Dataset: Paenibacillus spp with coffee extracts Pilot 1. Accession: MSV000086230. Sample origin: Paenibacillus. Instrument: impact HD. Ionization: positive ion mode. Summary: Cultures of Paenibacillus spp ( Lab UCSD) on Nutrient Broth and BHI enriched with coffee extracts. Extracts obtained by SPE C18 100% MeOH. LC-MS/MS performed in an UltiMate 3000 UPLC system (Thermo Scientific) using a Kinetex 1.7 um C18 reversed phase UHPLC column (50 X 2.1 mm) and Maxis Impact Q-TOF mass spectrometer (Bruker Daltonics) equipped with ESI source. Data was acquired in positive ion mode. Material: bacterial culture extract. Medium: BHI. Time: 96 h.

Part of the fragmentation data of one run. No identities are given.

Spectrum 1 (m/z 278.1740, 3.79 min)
84.0401 5
91.0147 46
92.0182 3
103.0171 6
105.0329 55
106.0369 4
115.0194 13
117.0350 64
118.0388 4
128.0289 3
129.0369 24
141.0386 11
153.0404 6
155.0563 39
156.0600 4
178.0516 32
179.0591 36
180.0629 5
190.0525 6
191.0608 100
192.0670 24
193.0761 15
203.0618 34
204.0699 34
205.0774 57
206.0816 6
207.0930 5
216.0710 4
217.0792 13
218.0871 67
219.0906 9
231.0963 4
233.1119 68
234.1152 8
278.1737 29

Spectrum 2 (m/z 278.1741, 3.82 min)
84.0399 5
91.0148 48
103.0171 5
105.0329 57
106.0371 5
115.0191 13
117.0351 63
118.0382 4
128.0293 3
129.0371 24
141.0390 11
153.0404 5
155.0564 36
156.0602 4
165.0427 3
178.0514 32
179.0590 34
180.0631 3
190.0528 7
191.0610 100
192.0665 24
193.0759 14
202.0539 4
203.0623 34
204.0695 34
205.0779 51
206.0809 7
207.0933 3
216.0713 3
217.0788 13
218.0874 66
219.0908 9
231.0971 4
233.1123 59
234.1154 8
278.1736 23

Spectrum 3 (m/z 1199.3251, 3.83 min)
227.0842 10
244.1082 6
245.0948 100
246.0966 14
247.1011 5
308.1829 9
340.1510 12
342.1708 13
343.1736 5
344.1694 45
345.1720 8
355.1470 8
360.1760 9
373.1633 7
453.2428 5
455.2623 10
456.2577 11
472.2327 7
472.2838 7
537.2980 7
583.3229 60
584.3236 24
620.3375 6
638.3398 15
639.3610 12
653.3682 6
682.3871 6
827.4394 19
828.4421 16
865.4585 6
868.4637 6
871.4832 8
926.5069 24
927.5089 9
1032.6152 17
1033.6167 14

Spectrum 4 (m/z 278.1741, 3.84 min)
84.0399 8
91.0147 52
103.0167 7
105.0331 58
106.0364 3
115.0191 14
117.0352 68
118.0383 5
128.0285 4
129.0369 24
141.0388 9
153.0395 5
154.0468 3
155.0563 41
156.0599 4
165.0424 3
178.0514 32
179.0592 32
180.0616 3
190.0527 7
191.0607 100
192.0672 26
193.0757 16
202.0547 3
203.0624 36
204.0695 33
205.0777 54
206.0818 8
216.0712 5
217.0796 14
218.0872 66
219.0904 8
231.0966 4
233.1121 62
234.1163 6
278.1737 23

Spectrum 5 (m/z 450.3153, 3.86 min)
105.0332 14
107.0486 20
110.0365 21
119.0501 29
121.0675 14
131.0535 17
133.0692 22
135.0853 28
145.0715 18
147.0871 31
149.1028 31
158.0530 32
159.0888 23
161.1043 50
163.0849 14
163.1184 21
175.0879 16
175.1217 39
177.1005 30
185.1081 17
187.1235 19
199.1242 18
201.1403 40
203.1210 20
211.1250 25
213.1425 26
215.1556 28
229.1356 15
239.1602 26
252.1405 19
321.2439 49
322.2458 15
339.2560 100
340.2588 29
414.2928 91
415.2945 28

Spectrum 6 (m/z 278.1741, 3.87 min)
84.0395 4
91.0147 46
103.0168 7
105.0330 53
106.0367 4
115.0192 16
117.0350 59
118.0385 5
128.0291 3
129.0368 24
141.0389 10
153.0402 4
155.0565 38
156.0601 3
178.0518 29
179.0591 35
180.0629 5
190.0531 7
191.0610 100
192.0666 25
193.0762 15
202.0538 3
203.0621 37
204.0696 30
205.0776 54
206.0814 6
216.0714 4
217.0791 13
218.0872 70
219.0908 9
231.0966 4
233.1122 60
234.1151 6
278.1736 22

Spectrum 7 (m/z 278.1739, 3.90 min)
84.0394 8
91.0149 43
98.9374 4
103.0169 7
105.0329 60
115.0185 15
117.0350 62
118.0384 6
128.0291 4
129.0372 28
141.0388 9
153.0408 4
154.0475 3
155.0560 38
156.0591 4
165.0423 4
178.0512 25
179.0596 36
180.0628 5
190.0515 8
191.0607 100
192.0669 23
193.0760 14
203.0621 41
204.0694 33
205.0774 50
206.0810 5
207.0939 4
216.0719 4
217.0787 11
218.0869 57
219.0903 10
231.0971 4
233.1123 58
234.1152 8
278.1741 24

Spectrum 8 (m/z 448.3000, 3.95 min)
75.9968 7
95.0472 8
107.0485 5
110.0349 6
119.0507 6
121.0319 5
121.0671 7
123.0469 8
133.0685 5
145.0712 6
147.0862 8
159.0872 10
161.0677 10
161.1044 11
171.0900 5
173.0691 7
173.1061 6
175.0855 18
185.1060 5
199.1228 5
201.1028 8
201.1417 5
213.1417 5
215.1208 7
215.1570 7
227.1226 8
229.1378 11
243.1559 6
271.1874 7
319.2284 10
337.2396 36
338.2452 8
355.2519 100
356.2550 23
373.2634 6
430.2869 9

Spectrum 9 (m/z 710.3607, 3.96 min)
86.0571 12
102.0172 6
110.0345 6
115.0517 4
120.0483 7
129.0714 4
213.0481 4
214.0313 4
215.1169 4
217.1143 4
225.0500 8
229.1348 21
230.1387 3
245.1201 10
246.1227 4
253.0781 3
273.1177 10
281.1157 100
282.1184 22
283.1112 10
309.1119 53
310.1160 11
370.1773 6
400.1533 3
438.1650 28
439.1693 4
439.2883 5
483.2619 3
491.7712 4
492.2683 4
513.2385 4
551.2446 4
658.3313 3
701.8508 6
702.3551 4
710.3599 37

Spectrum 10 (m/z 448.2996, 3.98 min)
95.0470 8
105.0322 5
107.0490 7
110.0355 5
119.0514 6
121.0305 8
123.0465 6
131.0529 5
133.0681 6
135.0476 5
135.0848 5
137.0661 5
147.0875 8
157.0719 5
159.0880 12
161.0681 10
161.1059 6
173.0694 6
175.0857 23
175.1212 5
201.1029 7
211.1235 6
215.1206 7
215.1565 6
227.1225 11
229.1363 8
231.1543 5
241.1393 5
271.1875 7
319.2274 11
337.2396 37
338.2453 8
355.2512 100
356.2538 30
373.2654 8
430.2873 7

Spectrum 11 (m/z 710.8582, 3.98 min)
86.0559 11
110.0352 7
120.0470 6
129.0693 4
136.0455 3
183.1230 4
213.0477 4
214.0329 6
225.0478 4
229.1333 5
253.0746 4
281.1162 100
282.1195 13
283.1133 8
309.1134 32
310.1157 7
438.1631 16
439.1637 6
513.2445 3
710.8552 23

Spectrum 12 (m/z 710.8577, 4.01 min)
70.0210 9
86.0559 13
102.0180 6
110.0350 5
120.0477 5
129.0709 5
211.1235 4
213.0517 6
215.1159 4
217.0574 4
225.0472 3
244.1093 5
253.0768 4
268.0963 3
281.1170 100
282.1193 23
283.1171 4
301.1085 3
309.1111 43
310.1212 9
311.1097 4
331.1473 3
400.1539 5
427.2185 3
438.1620 22
439.1645 11
472.2485 3
473.2234 3
492.2621 4
513.2482 5
552.2568 3
556.7988 4
693.3376 3
701.8447 5
702.8497 3
710.8547 34
